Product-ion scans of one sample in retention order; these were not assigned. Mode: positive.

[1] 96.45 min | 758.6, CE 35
[758.9,0.58]|[740.5,0.68]|[739.6,0.72]|[728.7,0.36]|[723.7,1.00]|
[721.8,0.21]|[713.8,0.34]|[711.8,0.27]|[704.0,0.29]|[698.4,0.26]|
[696.7,0.21]|[695.6,0.35]|[682.5,0.28]|[658.7,0.28]|[637.3,0.18]|
[631.7,0.18]|[605.5,0.40]|[590.2,0.18]|[570.8,0.34]|[561.5,0.28]|
[497.4,0.17]|[424.1,0.21]|[412.6,0.23]|[360.5,0.23]|[336.4,0.38]|
[311.2,0.31]|[265.0,0.29]|[250.7,0.17]

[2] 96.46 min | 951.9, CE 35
[951.9,0.05]|[935.7,1.00]|[933.2,0.07]|[932.0,0.04]|[915.9,0.04]|
[908.1,0.04]|[863.4,0.07]|[859.4,0.05]|[857.0,0.05]|[791.0,0.03]|
[763.8,0.05]|[747.7,0.02]|[721.6,0.03]|[701.7,0.06]|[697.7,0.18]|
[677.4,0.03]|[669.5,0.04]|[665.4,0.05]|[651.6,0.07]|[609.6,0.04]|
[601.6,0.03]|[595.3,0.03]|[527.2,0.05]|[442.5,0.03]|[431.0,0.03]|
[409.3,0.06]|[361.1,0.03]|[295.1,0.03]

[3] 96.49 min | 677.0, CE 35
[659.7,0.92]|[658.8,1.00]|[658.0,0.73]|[649.5,0.29]|[642.3,0.49]|
[641.5,0.46]|[640.7,0.55]|[630.4,0.38]|[626.3,0.34]|[618.5,0.44]|
[616.9,0.90]|[601.7,0.27]|[593.2,0.40]|[589.5,0.35]|[578.0,0.40]|
[573.5,0.28]|[519.8,0.53]|[505.5,0.60]|[485.5,0.34]|[434.8,0.26]|
[433.1,0.41]|[425.7,0.27]|[417.4,0.36]|[413.0,0.28]|[388.4,0.54]|
[368.6,0.28]|[347.3,0.31]|[313.3,0.32]

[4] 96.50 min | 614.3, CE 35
[597.3,1.00]|[596.5,0.51]|[595.5,0.26]|[584.3,0.09]|[579.3,0.13]|
[568.7,0.18]|[567.5,0.54]|[555.4,0.13]|[547.5,0.10]|[540.5,0.21]|
[537.6,0.11]|[531.9,0.12]|[524.0,0.11]|[521.4,0.17]|[509.5,0.12]|
[435.5,0.15]|[426.5,0.19]|[415.4,0.56]|[391.1,0.13]|[377.4,0.09]|
[323.6,0.10]|[315.2,0.10]|[308.4,0.13]|[307.5,0.36]|[306.8,0.27]|
[261.3,0.12]|[245.5,0.11]|[221.1,0.10]

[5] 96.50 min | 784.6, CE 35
[769.1,0.26]|[767.8,0.52]|[755.2,0.20]|[743.7,0.20]|[727.4,1.00]|
[725.9,0.29]|[701.8,0.24]|[699.8,0.21]|[697.6,0.30]|[678.8,0.20]|
[651.2,0.27]|[649.3,0.39]|[595.3,0.36]|[562.3,0.30]|[521.0,0.27]|
[515.4,0.30]|[498.7,0.34]|[493.5,0.38]|[486.1,0.28]|[485.5,0.37]|
[454.6,0.33]|[443.4,0.20]|[435.8,0.42]|[421.2,0.23]|[361.5,0.23]|
[356.9,0.25]|[353.5,0.29]|[351.5,0.27]

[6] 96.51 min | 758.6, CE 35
[741.7,0.26]|[740.8,0.22]|[739.8,0.59]|[735.2,0.60]|[723.2,0.23]|
[722.1,0.51]|[713.9,0.27]|[712.1,0.30]|[698.6,0.44]|[678.0,0.26]|
[673.5,0.21]|[647.7,0.22]|[645.5,0.33]|[631.6,1.00]|[614.4,0.24]|
[593.4,0.74]|[585.2,0.28]|[536.3,0.34]|[533.7,0.40]|[473.9,0.30]|
[409.4,0.23]|[381.2,0.52]|[364.0,0.23]|[363.3,0.30]|[345.2,0.25]|
[304.2,0.53]|[282.2,0.30]|[253.2,0.65]

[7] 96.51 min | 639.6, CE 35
[624.6,0.17]|[623.7,1.00]|[623.0,0.56]|[613.6,0.23]|[612.6,0.20]|
[607.3,0.16]|[605.8,0.22]|[596.9,0.21]|[594.8,0.24]|[587.3,0.18]|
[581.3,0.18]|[567.1,0.36]|[551.3,0.34]|[527.2,0.31]|[499.8,0.25]|
[467.2,0.15]|[437.7,0.16]|[407.7,0.25]|[390.5,0.40]|[389.2,0.49]|
[388.2,0.15]|[372.5,0.40]|[337.1,0.15]|[335.3,0.72]|[333.3,0.50]|
[290.8,0.15]|[286.1,0.46]|[283.3,0.23]

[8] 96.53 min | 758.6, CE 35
[741.9,0.61]|[740.8,1.00]|[739.9,0.55]|[714.9,0.37]|[712.9,0.34]|
[711.9,0.68]|[705.3,0.38]|[703.6,0.49]|[701.0,0.41]|[699.8,0.41]|
[695.7,0.92]|[691.6,0.56]|[691.0,0.42]|[689.1,0.77]|[672.9,0.42]|
[643.7,0.58]|[596.4,0.40]|[565.1,0.33]|[532.6,0.59]|[502.7,0.64]|
[491.6,0.42]|[468.0,0.54]|[447.7,0.34]|[395.4,0.34]|[362.1,0.64]|
[347.0,0.43]|[259.1,0.49]|[223.1,0.48]

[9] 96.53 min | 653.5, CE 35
[636.3,0.03]|[635.5,1.00]|[617.4,0.02]|[599.7,0.09]|[562.6,0.02]|
[541.2,0.03]|[539.1,0.03]|[477.4,0.03]|[453.6,0.03]|[431.6,0.03]|
[403.2,0.03]|[401.3,0.06]|[389.6,0.02]|[387.4,0.03]|[385.4,0.05]|
[383.5,0.07]|[359.2,0.03]|[357.2,0.02]|[355.1,0.03]|[351.3,0.03]|
[341.1,0.03]|[327.2,0.04]|[265.4,0.02]|[215.1,0.03]

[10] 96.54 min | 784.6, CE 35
[767.6,1.00]|[757.4,0.25]|[755.9,0.23]|[750.6,0.58]|[741.7,0.33]|
[739.1,0.64]|[728.0,0.37]|[725.6,0.30]|[711.1,0.47]|[699.5,0.32]|
[682.9,0.25]|[677.4,0.70]|[663.1,0.28]|[637.6,0.44]|[625.5,0.43]|
[599.6,0.30]|[581.6,0.28]|[551.4,0.35]|[509.0,0.30]|[489.5,0.25]|
[479.7,0.47]|[476.3,0.41]|[465.2,0.29]|[433.5,0.30]|[423.3,0.37]|
[377.3,0.32]|[285.1,0.24]|[274.2,0.24]

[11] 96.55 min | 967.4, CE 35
[967.5,0.17]|[951.1,0.56]|[950.3,0.96]|[948.8,1.00]|[906.6,0.35]|
[895.3,0.13]|[879.8,0.55]|[863.9,0.32]|[857.4,0.29]|[805.7,0.14]|
[797.6,0.15]|[751.6,0.47]|[740.9,0.20]|[740.1,0.25]|[738.2,0.38]|
[726.9,0.22]|[716.0,0.55]|[711.5,0.24]|[701.1,0.15]|[698.5,0.99]|
[683.4,0.37]|[658.2,0.15]|[625.7,0.20]|[585.3,0.38]|[533.7,0.37]|
[481.4,0.11]|[434.6,0.08]|[323.6,0.42]

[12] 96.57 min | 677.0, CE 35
[676.7,0.22]|[659.5,0.23]|[658.5,1.00]|[640.4,0.22]|[635.3,0.16]|
[633.9,0.12]|[630.8,0.18]|[622.1,0.11]|[619.6,0.18]|[616.7,0.14]|
[603.5,0.13]|[586.5,0.12]|[547.1,0.15]|[535.5,0.09]|[533.5,0.10]|
[529.6,0.10]|[519.4,0.12]|[493.4,0.15]|[489.3,0.22]|[479.6,0.14]|
[443.5,0.30]|[412.3,0.15]|[365.3,0.14]|[353.3,0.10]|[341.2,0.12]|
[339.3,0.10]|[295.2,0.14]|[268.8,0.12]

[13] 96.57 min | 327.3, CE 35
[310.2,1.00]|[309.4,0.12]|[297.2,0.03]|[292.3,0.04]|[282.3,0.07]|
[250.3,0.05]|[249.6,0.04]|[248.8,0.02]|[228.1,0.04]|[227.2,0.04]|
[214.2,0.03]|[213.1,0.03]|[142.9,0.02]|[137.1,0.02]|[129.9,0.02]|
[128.9,0.04]|[96.9,0.02]

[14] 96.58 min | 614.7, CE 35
[597.4,1.00]|[596.6,0.99]|[583.2,0.18]|[579.0,0.40]|[568.9,0.36]|
[557.7,0.27]|[551.3,0.33]|[541.2,0.17]|[531.7,0.12]|[521.3,0.13]|
[516.7,0.20]|[510.7,0.32]|[505.6,0.23]|[484.3,0.15]|[478.5,0.21]|
[449.8,0.14]|[415.3,0.40]|[413.3,0.12]|[384.2,0.14]|[331.4,0.12]|
[328.4,0.12]|[307.6,0.42]|[306.4,0.13]|[305.7,0.14]|[267.2,0.18]|
[266.1,0.15]|[251.2,0.16]|[237.2,0.12]

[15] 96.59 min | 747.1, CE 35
[747.2,0.22]|[729.5,0.26]|[728.4,1.00]|[711.0,0.28]|[700.6,0.16]|
[689.2,0.15]|[687.9,0.09]|[686.8,0.27]|[685.8,0.17]|[673.4,0.10]|
[662.5,0.22]|[658.8,0.11]|[643.2,0.13]|[631.7,0.14]|[627.3,0.13]|
[617.1,0.10]|[615.1,0.30]|[595.0,0.13]|[560.7,0.10]|[552.6,0.09]|
[547.3,0.15]|[418.8,0.22]|[401.2,0.10]|[389.3,0.17]|[287.0,0.13]|
[270.9,0.29]|[265.3,0.08]|[253.9,0.15]

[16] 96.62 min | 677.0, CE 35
[659.7,0.78]|[658.6,1.00]|[640.3,0.37]|[633.4,0.18]|[626.8,0.18]|
[617.8,0.21]|[616.2,0.33]|[614.0,0.17]|[607.1,0.16]|[599.1,0.21]|
[589.7,0.20]|[574.6,0.26]|[549.3,0.19]|[548.5,0.35]|[535.0,0.28]|
[521.3,0.17]|[513.9,0.19]|[494.2,0.21]|[443.0,0.27]|[423.5,0.18]|
[387.3,0.37]|[378.9,0.22]|[361.4,0.30]|[307.0,0.27]|[293.3,0.18]|
[257.2,0.19]|[255.0,0.19]|[221.6,0.28]

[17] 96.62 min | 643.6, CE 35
[643.8,0.60]|[635.1,0.13]|[626.5,0.16]|[625.3,0.89]|[615.4,0.08]|
[600.5,0.14]|[572.5,0.10]|[547.7,0.08]|[545.7,0.11]|[539.4,0.09]|
[537.4,0.10]|[522.6,0.08]|[509.9,0.12]|[485.3,0.09]|[471.2,0.08]|
[467.5,0.10]|[451.3,0.28]|[411.1,0.09]|[409.3,0.10]|[390.9,0.10]|
[371.2,0.09]|[347.4,0.15]|[336.5,0.14]|[335.5,1.00]|[309.4,0.08]|
[308.3,0.13]|[252.9,0.08]|[235.1,0.10]

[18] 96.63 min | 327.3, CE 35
[310.2,1.00]|[300.4,0.03]|[297.3,0.03]|[292.0,0.05]|[282.3,0.11]|
[281.7,0.02]|[250.3,0.06]|[228.1,0.03]|[214.1,0.07]|[200.2,0.02]|
[143.0,0.03]|[129.9,0.03]|[128.8,0.02]|[123.9,0.02]|[111.0,0.02]

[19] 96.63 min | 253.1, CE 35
[253.1,0.42]|[239.2,0.03]|[238.1,0.14]|[235.1,0.44]|[224.9,0.13]|
[217.1,0.07]|[211.0,0.06]|[207.0,0.03]|[197.0,0.05]|[195.0,0.06]|
[193.1,0.05]|[191.2,0.04]|[189.0,0.04]|[179.1,0.03]|[175.0,0.04]|
[173.2,0.03]|[169.0,0.04]|[166.3,0.03]|[153.0,0.04]|[152.0,0.06]|
[151.0,1.00]|[128.9,0.07]|[122.8,0.05]|[109.0,0.04]|[107.1,0.03]|
[104.8,0.03]|[103.1,0.03]|[77.0,0.03]

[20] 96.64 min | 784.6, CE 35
[775.1,1.00]|[765.9,0.42]|[756.0,0.39]|[749.5,0.83]|[742.8,0.91]|
[738.3,0.58]|[734.6,0.55]|[731.6,0.45]|[717.7,0.79]|[715.8,0.37]|
[709.2,0.63]|[698.3,0.62]|[657.3,0.75]|[641.2,0.88]|[636.8,0.88]|
[601.4,0.35]|[544.8,0.81]|[541.8,0.31]|[511.3,0.43]|[504.4,0.30]|
[495.2,0.66]|[488.2,0.52]|[377.3,0.37]|[376.1,0.33]|[364.5,0.43]|
[360.0,0.35]|[357.2,0.47]|[283.2,0.50]

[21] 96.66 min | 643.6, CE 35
[643.6,0.12]|[625.9,0.25]|[625.1,0.53]|[612.4,0.08]|[610.2,0.09]|
[597.5,0.08]|[585.7,0.17]|[583.5,0.10]|[568.8,0.16]|[562.6,0.08]|
[527.3,0.08]|[483.0,0.08]|[468.6,0.07]|[462.2,0.08]|[453.2,0.08]|
[443.5,0.07]|[442.5,0.10]|[433.5,0.06]|[417.0,0.09]|[372.1,0.07]|
[369.1,0.15]|[355.3,0.08]|[337.4,0.10]|[336.4,0.37]|[335.4,1.00]|
[319.5,0.12]|[307.3,0.07]|[211.2,0.08]

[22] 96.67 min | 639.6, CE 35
[621.5,0.93]|[611.5,0.27]|[581.4,0.16]|[565.4,0.11]|[539.3,0.06]|
[532.9,0.07]|[509.2,0.09]|[451.2,0.05]|[449.7,0.06]|[431.1,0.05]|
[429.6,0.09]|[411.2,0.04]|[407.6,0.04]|[406.8,0.58]|[405.5,0.05]|
[389.3,1.00]|[387.3,0.29]|[371.1,0.06]|[369.4,0.14]|[351.4,0.06]|
[327.2,0.06]|[318.9,0.07]|[306.3,0.04]|[283.4,0.07]|[233.2,0.05]|
[219.2,0.07]|[210.1,0.05]|[205.0,0.11]

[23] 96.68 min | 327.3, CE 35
[310.2,1.00]|[292.2,0.07]|[282.4,0.05]|[250.2,0.05]|[228.2,0.05]|
[214.2,0.04]|[144.1,0.02]|[143.0,0.03]|[130.0,0.03]|[128.9,0.04]

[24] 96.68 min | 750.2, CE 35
[749.8,0.70]|[732.4,0.80]|[731.3,0.99]|[714.3,0.44]|[700.9,0.16]|
[675.6,0.41]|[635.3,0.15]|[620.3,0.20]|[604.0,0.24]|[603.2,0.30]|
[535.1,0.19]|[530.5,0.39]|[521.5,1.00]|[519.6,0.25]|[517.6,0.35]|
[511.4,0.15]|[505.3,0.16]|[487.8,0.28]|[487.2,0.21]|[426.9,0.26]|
[420.2,0.27]|[404.7,0.15]|[395.4,0.25]|[374.2,0.29]|[373.4,0.16]|
[303.1,0.15]|[283.3,0.19]|[271.0,0.16]

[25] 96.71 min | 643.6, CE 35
[643.7,0.11]|[626.4,0.11]|[625.5,0.17]|[611.1,0.08]|[607.7,0.20]|
[599.8,0.13]|[597.8,0.04]|[596.6,0.04]|[595.2,0.10]|[585.5,0.12]|
[569.7,0.05]|[557.2,0.06]|[541.2,0.05]|[509.1,0.04]|[506.4,0.05]|
[461.6,0.05]|[447.0,0.05]|[442.3,0.04]|[423.7,0.08]|[373.2,0.04]|
[337.3,0.04]|[336.5,0.26]|[335.4,1.00]|[320.7,0.05]|[308.5,0.06]|
[303.1,0.05]|[230.0,0.06]|[197.2,0.05]

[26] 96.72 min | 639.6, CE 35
[622.7,0.04]|[621.4,1.00]|[611.5,0.27]|[604.7,0.06]|[586.1,0.04]|
[581.3,0.05]|[563.4,0.06]|[544.9,0.04]|[475.1,0.06]|[443.2,0.11]|
[431.2,0.05]|[430.1,0.07]|[406.8,0.64]|[405.8,0.08]|[405.0,0.07]|
[391.2,0.04]|[390.3,0.04]|[389.2,0.74]|[387.1,0.15]|[371.3,0.22]|
[369.3,0.19]|[345.8,0.06]|[329.3,0.05]|[311.3,0.07]|[255.1,0.06]|
[241.2,0.04]|[205.0,0.07]|[203.0,0.06]

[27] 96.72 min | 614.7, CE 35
[597.4,1.00]|[596.7,0.35]|[583.1,0.18]|[579.4,0.10]|[573.5,0.21]|
[571.3,0.08]|[568.6,0.10]|[565.6,0.08]|[557.5,0.08]|[553.6,0.06]|
[534.7,0.06]|[508.1,0.06]|[465.5,0.06]|[464.5,0.06]|[463.1,0.08]|
[441.8,0.08]|[433.0,0.11]|[416.4,0.11]|[415.3,0.41]|[361.0,0.09]|
[333.1,0.11]|[327.3,0.10]|[307.5,0.31]|[305.5,0.11]|[283.5,0.06]|
[281.4,0.08]|[231.0,0.06]|[195.0,0.08]

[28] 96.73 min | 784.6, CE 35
[767.7,0.21]|[766.4,0.64]|[749.7,1.00]|[738.5,0.34]|[734.8,0.26]|
[726.7,0.20]|[725.7,0.26]|[724.6,0.71]|[717.3,0.31]|[716.1,0.40]|
[713.6,0.30]|[706.4,0.24]|[683.4,0.29]|[671.6,0.23]|[638.4,0.35]|
[618.2,0.21]|[598.4,0.20]|[586.0,0.23]|[536.1,0.45]|[532.9,0.33]|
[501.4,0.45]|[495.0,0.23]|[485.4,0.22]|[413.1,0.30]|[358.5,0.33]|
[345.4,0.43]|[255.1,0.25]|[237.6,0.23]

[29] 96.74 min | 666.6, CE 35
[666.5,0.60]|[649.4,0.31]|[648.5,0.87]|[647.2,0.47]|[644.9,0.26]|
[635.5,0.28]|[634.4,0.36]|[632.5,0.29]|[631.4,0.28]|[625.8,0.34]|
[625.1,0.33]|[624.0,0.32]|[620.4,0.57]|[617.7,1.00]|[613.1,0.44]|
[610.0,0.34]|[606.6,0.44]|[590.7,0.29]|[587.8,0.37]|[581.3,0.36]|
[578.4,0.35]|[553.2,0.54]|[520.9,0.31]|[518.1,0.40]|[485.4,0.27]|
[391.3,0.34]|[390.3,0.30]|[338.5,0.29]

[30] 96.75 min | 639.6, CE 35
[622.5,0.08]|[621.5,1.00]|[620.5,0.06]|[611.6,0.31]|[603.4,0.09]|
[585.9,0.07]|[583.1,0.06]|[579.3,0.08]|[565.1,0.09]|[551.4,0.05]|
[523.4,0.05]|[505.3,0.07]|[467.4,0.05]|[425.3,0.05]|[406.8,0.53]|
[403.3,0.06]|[389.2,0.85]|[387.3,0.37]|[371.3,0.26]|[369.1,0.09]|
[343.3,0.06]|[303.1,0.07]|[263.2,0.06]|[249.1,0.06]|[239.2,0.05]|
[233.1,0.12]|[218.9,0.12]|[204.8,0.05]

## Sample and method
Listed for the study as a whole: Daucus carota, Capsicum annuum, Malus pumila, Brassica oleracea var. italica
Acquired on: LTQ-FT (Thermo Fisher Scientific)
Run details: organism: Vitis sp.; isolate: KDRI2022_SE62_KP007; tissue: flesh of fruit
Data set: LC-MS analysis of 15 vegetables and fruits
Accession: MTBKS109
